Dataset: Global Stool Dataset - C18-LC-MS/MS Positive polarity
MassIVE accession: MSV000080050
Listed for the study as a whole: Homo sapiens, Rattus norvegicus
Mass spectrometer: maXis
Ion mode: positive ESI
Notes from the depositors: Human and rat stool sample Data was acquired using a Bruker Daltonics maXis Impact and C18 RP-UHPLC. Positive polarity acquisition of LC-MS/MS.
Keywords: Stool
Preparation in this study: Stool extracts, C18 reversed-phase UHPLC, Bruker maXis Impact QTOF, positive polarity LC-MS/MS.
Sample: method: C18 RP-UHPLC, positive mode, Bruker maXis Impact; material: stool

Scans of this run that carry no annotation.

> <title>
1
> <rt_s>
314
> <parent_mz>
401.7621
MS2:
110.0707   327,
125.1051   57,
136.0787   54,
138.0656   93,
151.0368   64,
166.0603   448,
167.0648   164,
178.1319   143,
179.1412   76,
183.1492   82,
211.1411   119,
212.1440   60,
219.1495   67,
223.1534   324,
224.1600   86,
229.0883   60,
229.1547   372,
230.1555   93,
233.1384   117,
234.1232   356,
247.1407   78,
251.1495   999,
252.1512   249,
261.1346   174,
279.1418   91,
280.1502   60,
301.2124   57,
318.2260   53,
319.2058   60,
347.2282   77,
364.2322   409,
364.2838   51,
365.2340   51,
376.1953   255,
377.1912   128,
392.2297   59
END

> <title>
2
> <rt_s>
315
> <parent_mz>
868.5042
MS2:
101.0703   7,
109.0265   7,
113.0247   6,
128.0649   7,
138.0556   7,
148.0753   7,
155.0887   7,
185.0948   6,
200.1422   6,
206.1055   7,
213.1488   6,
215.1062   10,
278.1752   6,
281.1370   6,
299.1348   10,
305.2322   7,
315.9511   9,
331.2000   7,
333.1527   11,
439.3344   8,
443.1989   7,
475.1577   7,
507.2503   6,
532.2437   22,
536.3480   6,
565.6980   7,
579.2724   7,
605.2820   8,
680.2629   7,
694.3537   8,
697.7700   6,
783.5834   8,
865.2762   10,
866.4771   8,
866.8088   7,
868.5049   999
END

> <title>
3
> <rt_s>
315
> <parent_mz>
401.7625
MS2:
98.0950   39,
110.0704   263,
116.0693   44,
138.0658   98,
152.0741   43,
166.0595   377,
171.1181   47,
178.1334   191,
183.1470   106,
190.1358   51,
203.0985   65,
205.1443   40,
207.1596   40,
211.1444   87,
219.1469   62,
223.1548   278,
224.1617   50,
229.1538   440,
230.1641   72,
233.1382   177,
234.1224   368,
236.1298   39,
247.1454   51,
251.1492   999,
252.1542   232,
253.1529   41,
261.1346   178,
279.1441   126,
300.1520   58,
346.2185   67,
364.2346   421,
365.2341   134,
376.1964   258,
377.1962   85,
392.2228   40,
399.3462   210
END

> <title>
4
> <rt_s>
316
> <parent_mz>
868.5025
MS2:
126.1220   11,
129.8254   11,
130.0708   11,
143.1249   11,
144.0689   11,
161.0916   11,
168.0604   13,
173.0208   11,
176.0670   14,
178.0508   11,
214.1598   11,
215.1344   11,
229.1546   11,
244.1277   14,
274.0925   14,
274.1353   12,
283.1133   12,
299.1393   14,
362.1985   12,
386.1202   12,
386.2178   15,
411.1918   11,
428.6612   13,
446.7166   11,
463.1663   11,
468.1674   12,
483.0487   12,
484.4040   13,
538.3428   11,
576.6725   13,
640.2242   11,
666.1880   13,
828.7629   13,
834.1276   12,
834.4205   12,
868.5034   999
END

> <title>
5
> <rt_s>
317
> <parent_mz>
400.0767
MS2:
92.0492   58,
94.0620   39,
110.0713   277,
122.0601   60,
138.0567   126,
152.0698   132,
153.0765   46,
166.0605   293,
168.0662   126,
178.1332   162,
183.1477   112,
185.0512   83,
186.0533   38,
206.1328   46,
211.1444   126,
219.1447   48,
223.1558   473,
229.1529   308,
230.1557   45,
233.1385   108,
234.1243   276,
235.1290   60,
251.1493   999,
252.1513   130,
261.1313   122,
279.1435   108,
303.0818   70,
304.0861   56,
321.0922   38,
336.1139   78,
346.2242   69,
364.2343   371,
365.2320   83,
376.1962   214,
398.3394   397,
400.0737   72
END

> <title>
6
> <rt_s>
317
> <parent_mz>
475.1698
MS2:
147.1189   113,
151.0751   84,
159.0938   132,
164.9109   112,
173.1368   91,
199.1846   102,
204.7676   79,
207.0694   85,
211.0644   85,
229.1563   107,
230.1278   83,
240.0811   88,
245.1226   101,
264.0924   84,
271.2108   85,
280.9569   82,
285.1164   115,
288.1436   82,
298.1443   90,
299.1367   999,
300.1419   320,
301.1555   178,
303.1260   84,
315.1284   93,
316.1929   88,
321.2058   164,
329.1880   87,
337.0605   82,
337.2041   115,
346.1864   82,
359.2178   82,
374.1722   131,
380.0201   96,
398.3461   96,
448.1840   111,
452.9010   89
END

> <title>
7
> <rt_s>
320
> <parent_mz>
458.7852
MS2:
110.0709   456,
137.0764   66,
138.0636   127,
152.0647   94,
167.1582   85,
178.1326   69,
183.1036   70,
183.1512   98,
200.1417   151,
201.1741   87,
203.0666   84,
211.1020   84,
211.1392   83,
214.1308   70,
223.1556   125,
229.1539   999,
230.1581   123,
233.1370   116,
241.1865   67,
251.1527   263,
260.1563   81,
261.1349   125,
262.1676   70,
279.1426   91,
284.1445   85,
288.1525   99,
311.1504   66,
330.1538   115,
347.1820   339,
348.1802   122,
348.2068   95,
365.1915   508,
366.1944   125,
374.2131   73,
392.2256   90,
450.2824   84
END

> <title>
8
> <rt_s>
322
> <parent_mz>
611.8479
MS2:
101.0702   34,
120.0815   67,
126.0525   41,
148.0609   71,
169.1333   145,
181.0984   34,
195.1120   48,
197.1274   257,
198.1296   63,
209.0915   52,
217.1328   64,
227.0989   35,
245.1127   999,
246.1163   126,
247.1159   38,
294.1847   37,
296.1951   228,
297.1983   58,
314.1841   37,
342.1791   162,
355.1617   49,
356.1587   37,
359.2139   38,
394.2550   37,
395.2630   131,
396.2665   40,
427.2709   57,
455.2623   127,
456.2684   31,
472.2910   74,
486.2722   47,
492.3105   67,
493.3144   35,
555.3261   50,
583.3236   157,
584.3276   67
END

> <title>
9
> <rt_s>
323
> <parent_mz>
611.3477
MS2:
101.0711   51,
120.0792   116,
148.0602   53,
169.1326   255,
181.0962   61,
195.1124   82,
197.1272   385,
198.1305   48,
208.1059   38,
209.0913   69,
217.1332   51,
227.1006   35,
242.1479   58,
245.1125   999,
246.1160   128,
247.1176   38,
294.1812   35,
295.1896   52,
296.1959   297,
297.1997   59,
314.1860   53,
342.1810   189,
343.1817   60,
355.1613   74,
356.1472   33,
367.2702   54,
395.2637   133,
396.2662   33,
427.2681   74,
455.2635   148,
456.2671   53,
472.2912   37,
492.3173   90,
493.3196   37,
583.3239   183,
584.3221   57
END

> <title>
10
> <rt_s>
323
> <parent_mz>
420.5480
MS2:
112.0735   67,
120.0782   93,
131.0911   113,
136.9436   69,
139.0780   64,
169.1312   154,
173.1004   108,
197.1215   136,
198.1302   87,
199.1475   88,
235.9973   70,
239.1111   74,
240.1229   83,
254.0658   64,
271.1441   91,
284.1543   67,
289.1451   64,
295.1981   91,
298.1355   67,
299.1376   999,
300.1418   125,
301.1436   81,
305.6696   63,
312.1888   63,
314.8108   72,
322.1072   69,
332.1864   68,
340.6755   65,
341.2129   66,
341.6852   64,
382.2473   67,
394.1686   68,
396.2095   160,
410.1693   108,
415.2768   85,
417.7148   63
END

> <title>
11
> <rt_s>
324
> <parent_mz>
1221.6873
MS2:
168.0692   140,
186.0761   86,
197.1247   140,
204.0853   139,
296.1960   297,
314.1756   144,
342.1795   99,
356.2213   86,
393.2469   88,
395.2648   310,
428.2701   98,
441.2089   94,
455.2663   274,
458.2125   91,
486.2672   108,
492.3120   187,
555.3204   152,
583.3201   398,
584.3220   178,
736.4442   151,
737.4615   131,
804.7676   91,
816.0451   88,
827.4258   953,
828.4288   654,
829.4347   234,
833.4098   90,
849.5057   148,
850.5413   95,
926.4647   89,
926.5090   115,
927.4852   179,
977.5784   152,
978.5885   342,
1174.2972   108,
1221.6875   999
END

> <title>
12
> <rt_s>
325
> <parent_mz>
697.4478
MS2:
116.0689   45,
124.0878   47,
155.9960   45,
181.0927   66,
197.1302   120,
199.1796   464,
200.1852   47,
215.1391   104,
225.0968   71,
227.1172   46,
227.1751   808,
229.1545   996,
230.1563   72,
243.1313   143,
287.1330   54,
299.1364   64,
301.1480   92,
328.2182   80,
332.1412   47,
338.1161   45,
342.1964   46,
342.2375   86,
343.2437   45,
349.8836   50,
356.2166   999,
356.2618   84,
357.1774   56,
357.2166   162,
358.2189   51,
436.8486   48,
441.3068   125,
442.2993   65,
469.3027   171,
470.3042   67,
482.1494   45,
697.4517   72
END

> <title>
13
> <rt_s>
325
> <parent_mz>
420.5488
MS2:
104.0596   133,
123.0515   149,
128.0556   166,
131.0794   185,
134.9760   133,
149.0240   137,
154.0310   130,
156.0109   133,
171.1115   182,
173.0977   170,
181.0951   361,
192.0357   131,
197.1335   135,
199.1058   222,
229.1573   213,
235.0770   174,
239.1334   232,
240.1233   139,
259.0806   143,
274.1453   220,
281.1269   137,
283.1319   158,
294.1785   207,
299.1386   999,
300.1450   394,
320.1448   149,
330.1662   131,
332.1738   131,
339.6749   141,
379.6753   137,
381.7147   131,
382.2032   199,
391.7456   149,
395.2430   141,
405.2122   137,
409.2112   137
END

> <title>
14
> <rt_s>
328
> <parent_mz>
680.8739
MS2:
129.0677   122,
136.0780   110,
159.0891   71,
171.0728   89,
172.1069   64,
189.0889   90,
190.0904   69,
203.1060   95,
212.0966   64,
215.1441   65,
217.0807   196,
229.0926   89,
229.1536   999,
230.1549   138,
251.1425   78,
258.1439   81,
269.1589   71,
287.1321   102,
302.1526   86,
316.1490   66,
324.2371   65,
326.1713   89,
331.1259   72,
341.6817   64,
366.2005   101,
393.1651   66,
393.1932   94,
409.0945   67,
429.2293   64,
438.2414   71,
497.1475   64,
593.2869   72,
610.3173   75,
622.0146   73,
622.0496   67,
635.6957   66
END

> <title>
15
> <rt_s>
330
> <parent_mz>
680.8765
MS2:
65.8957   88,
98.0655   88,
110.0748   161,
116.0754   91,
120.0840   127,
141.1085   105,
159.1098   111,
191.1635   86,
197.1292   105,
217.0782   319,
227.1053   147,
229.1532   999,
230.1530   256,
244.0502   114,
244.1310   87,
251.1505   95,
253.1301   119,
267.1263   156,
348.2348   87,
352.1964   88,
364.2365   100,
368.1907   95,
399.7252   92,
410.2791   121,
439.2912   90,
445.1917   113,
454.2983   116,
458.2050   112,
461.7513   148,
462.2811   113,
494.2340   186,
529.0901   98,
607.3033   101,
611.1745   88,
672.3355   153,
675.3519   88
END

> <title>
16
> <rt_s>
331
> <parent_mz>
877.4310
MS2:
125.0693   294,
130.0636   210,
159.0921   222,
183.1086   226,
185.1626   351,
213.1621   298,
228.1358   616,
229.1209   473,
229.1685   213,
245.1122   632,
246.1462   645,
274.0884   308,
284.1388   713,
298.1243   262,
301.1144   228,
327.1975   228,
356.2255   260,
412.1983   548,
412.2751   210,
416.1445   312,
428.1812   236,
432.2224   264,
470.1419   210,
487.1776   276,
529.2760   999,
530.2792   467,
558.2476   226,
586.2462   260,
628.2803   218,
682.2999   300,
685.3282   344,
699.3296   524,
710.3271   220,
798.3923   423,
799.3943   240,
839.4069   248
END

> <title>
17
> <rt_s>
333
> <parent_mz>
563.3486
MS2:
97.0641   101,
116.0753   111,
129.0633   101,
130.1087   116,
133.1004   98,
136.0762   111,
159.0320   122,
159.0744   102,
161.0875   148,
162.1128   99,
199.1520   109,
201.1599   105,
211.1411   128,
213.1545   106,
216.1366   98,
263.1372   122,
270.0467   98,
287.1363   165,
292.1715   111,
299.1346   106,
317.2173   122,
331.1640   101,
336.1671   126,
344.1888   118,
353.2490   128,
356.0340   106,
382.1077   99,
382.2009   147,
450.2653   129,
469.1486   165,
475.2434   118,
545.3415   114,
546.3448   99,
560.3528   102,
561.3500   112,
563.3456   999
END

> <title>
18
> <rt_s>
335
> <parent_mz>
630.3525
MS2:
132.0797   91,
138.0550   145,
155.0986   88,
159.0896   118,
183.1484   170,
187.0813   93,
187.1053   356,
188.0758   83,
197.1319   113,
199.1801   103,
215.1062   86,
223.1493   90,
223.8222   98,
229.1537   999,
230.1586   173,
231.1568   101,
244.0934   99,
251.1486   208,
272.1755   316,
273.1795   220,
299.1424   116,
300.1675   139,
301.1697   90,
307.1417   106,
330.2313   80,
342.2345   106,
365.1978   103,
382.2133   90,
389.0867   91,
399.2371   98,
402.1570   80,
419.1383   81,
509.2492   81,
552.3848   87,
556.7145   81,
574.3743   87
END

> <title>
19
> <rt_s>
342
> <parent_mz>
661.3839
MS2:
120.0782   174,
169.1329   546,
170.1376   128,
183.1139   136,
195.1115   220,
197.1287   815,
198.1304   166,
199.1081   729,
209.0881   146,
217.1354   204,
227.1023   961,
228.1059   164,
229.1166   740,
242.1528   174,
245.1267   267,
247.1283   215,
296.1972   584,
297.1977   144,
342.1804   497,
343.1809   131,
344.1811   999,
345.1832   255,
358.2096   148,
393.2564   172,
395.2625   334,
425.2175   112,
427.2694   283,
454.2337   125,
455.2648   404,
456.2680   213,
472.2928   127,
492.3152   176,
493.3243   109,
555.3232   153,
583.3238   397,
584.3278   146
END

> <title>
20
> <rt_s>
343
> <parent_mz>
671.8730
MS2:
120.0815   234,
156.0762   129,
156.9708   123,
165.0940   144,
169.1323   736,
169.1600   123,
177.1080   113,
186.1158   162,
187.1077   233,
197.1279   999,
227.1011   200,
231.1280   121,
244.0786   124,
296.1973   656,
297.1927   284,
298.2198   118,
299.1345   126,
300.1473   118,
326.0760   123,
332.2226   118,
342.1708   155,
344.1803   123,
345.1805   196,
350.1180   113,
367.2719   144,
375.2114   134,
377.6989   121,
395.2622   170,
398.2346   112,
410.0844   126,
425.2343   144,
446.2018   112,
455.2754   123,
484.1900   150,
494.1651   118,
510.1490   116
END

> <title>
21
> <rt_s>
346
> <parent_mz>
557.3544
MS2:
97.0269   110,
120.0882   132,
132.0523   103,
142.1279   93,
147.1166   100,
152.0736   95,
156.0820   113,
161.0689   98,
162.1125   151,
194.0918   100,
197.1319   146,
213.0704   98,
213.1836   92,
225.1653   99,
242.1070   96,
248.1068   115,
248.1318   106,
253.1915   93,
269.1818   98,
313.1610   98,
327.2039   153,
335.1802   103,
342.6708   108,
347.1868   96,
358.2466   98,
365.1129   103,
380.2023   93,
381.2742   100,
404.7041   98,
433.1754   113,
439.6990   93,
469.7041   106,
482.2191   96,
539.3390   301,
552.2183   170,
557.3588   999
END

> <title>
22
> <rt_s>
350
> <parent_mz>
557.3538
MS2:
110.0976   53,
116.0720   54,
120.0821   85,
131.0804   84,
148.0602   49,
150.1160   50,
155.1128   57,
173.1300   56,
181.7773   63,
183.1172   82,
187.1414   52,
204.1728   51,
211.0723   52,
211.1435   74,
215.1499   96,
237.1613   56,
243.1278   68,
250.1664   55,
257.0710   49,
286.1236   50,
293.1871   81,
297.1385   75,
299.1366   59,
348.1554   55,
361.1404   64,
375.2790   51,
383.1851   83,
416.1021   74,
470.5470   52,
478.6533   51,
484.7434   52,
493.3417   101,
499.0887   65,
539.3467   89,
540.3428   52,
557.3553   999
END

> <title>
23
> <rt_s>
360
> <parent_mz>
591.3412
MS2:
101.1220   19,
105.0683   24,
112.0776   19,
130.0663   19,
151.0968   18,
158.0819   31,
178.0982   19,
181.1137   20,
187.1538   22,
197.1323   77,
215.1425   34,
218.1195   49,
223.1469   19,
237.1611   24,
244.1297   24,
251.1742   22,
265.1865   29,
270.1416   19,
283.1509   22,
284.1629   31,
297.2142   25,
320.1548   29,
351.1444   22,
412.6677   21,
462.2827   20,
470.2863   22,
504.2634   20,
516.2980   20,
526.1920   21,
528.3186   20,
539.3201   19,
573.3281   159,
573.5413   19,
574.3304   32,
575.3326   38,
591.3407   999
END

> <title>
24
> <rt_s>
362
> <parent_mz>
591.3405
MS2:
61.9327   23,
119.0905   26,
120.0817   23,
145.0972   30,
156.0777   25,
158.0781   51,
173.0958   23,
183.0960   22,
183.1170   27,
196.0642   25,
197.1380   37,
211.1527   27,
215.1437   89,
218.1172   57,
223.1460   22,
244.1334   37,
251.0835   23,
266.1856   27,
271.1810   23,
276.1807   27,
283.1364   28,
284.1609   32,
302.1107   22,
327.4012   22,
335.2343   22,
337.2596   27,
394.3023   29,
399.0611   24,
418.2224   22,
453.2782   31,
475.1685   25,
488.7266   26,
573.3339   103,
574.3340   47,
586.5034   24,
591.3420   999
END

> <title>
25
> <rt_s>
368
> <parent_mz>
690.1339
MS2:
107.0463   87,
129.1068   64,
141.0183   378,
145.0644   194,
158.9771   166,
159.0269   125,
159.9844   70,
160.9708   90,
174.1497   66,
184.0472   62,
196.9894   89,
197.9968   96,
206.0714   79,
224.0737   176,
249.1175   79,
291.0331   999,
292.0365   150,
292.1616   61,
293.0288   352,
293.0749   69,
295.0314   66,
296.1757   83,
314.1570   65,
335.2169   63,
337.2617   87,
343.2491   84,
363.1919   61,
369.0191   71,
374.1189   68,
474.4164   69,
505.0773   65,
541.2437   66,
553.1188   61,
558.2167   62,
670.4385   80,
671.3549   65
END

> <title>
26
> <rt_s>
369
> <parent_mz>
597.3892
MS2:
135.0824   15,
154.1217   28,
155.0849   18,
158.0885   14,
159.0837   14,
183.2148   14,
191.1497   15,
197.1409   14,
200.1380   25,
204.0894   16,
206.1485   14,
218.1021   15,
269.1201   14,
281.2287   16,
287.1391   21,
290.2083   15,
297.1616   14,
334.2240   14,
337.2011   15,
357.2167   15,
380.1904   14,
384.2909   16,
389.2202   15,
404.2527   17,
429.2300   15,
431.7661   16,
442.1745   15,
443.2853   15,
487.3576   15,
537.2233   16,
539.2385   23,
540.3572   19,
545.3393   21,
577.2747   23,
579.3840   39,
597.3898   999
END

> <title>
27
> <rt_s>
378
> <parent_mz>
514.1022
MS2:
109.0996   80,
119.0863   74,
126.0213   106,
141.0168   233,
157.0974   69,
159.0289   88,
159.1135   72,
161.1310   60,
199.1494   111,
202.0726   74,
203.0856   65,
206.0681   157,
208.0625   146,
209.1305   69,
211.1472   64,
213.1620   148,
215.1770   57,
224.0761   165,
225.1594   55,
227.1426   171,
227.1737   96,
234.0766   58,
238.0533   999,
239.0565   212,
240.0505   220,
241.0578   71,
241.1923   72,
273.0229   820,
274.0264   128,
275.0202   524,
276.0244   87,
319.2428   129,
337.2522   277,
338.2543   80,
462.2672   291,
463.2714   66
END

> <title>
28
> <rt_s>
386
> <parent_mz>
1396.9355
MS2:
337.2509   59,
338.2538   25,
412.2843   510,
413.2867   151,
414.2896   23,
430.2946   715,
431.2970   198,
432.3006   31,
448.3050   486,
449.3080   131,
450.3111   23,
466.3165   999,
467.3199   326,
468.3203   56,
475.1704   25,
931.6259   182,
932.6266   124,
933.6307   37
END

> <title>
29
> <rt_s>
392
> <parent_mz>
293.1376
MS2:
109.9895   422,
113.9863   739,
117.0667   490,
140.9949   534,
142.9655   434,
145.0695   472,
145.0982   571,
147.1137   521,
155.0613   428,
159.1180   608,
161.0637   459,
161.1282   639,
164.0796   440,
167.0824   422,
168.0179   639,
168.0836   472,
179.1716   422,
226.1053   478,
244.1273   999,
253.1308   447,
269.0769   416,
271.1614   447,
277.2129   434
END

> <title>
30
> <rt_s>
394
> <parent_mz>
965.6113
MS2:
158.0799   22,
209.1297   33,
227.1389   20,
300.1420   26,
319.2401   44,
337.2508   230,
338.2567   46,
412.2836   999,
413.2862   290,
414.2888   45,
430.2935   561,
431.2997   169,
432.3010   43,
448.3038   274,
449.3094   95,
464.2820   175,
465.2868   71,
466.3145   315,
467.3167   160,
475.1685   43,
482.2922   80,
488.3011   33
END
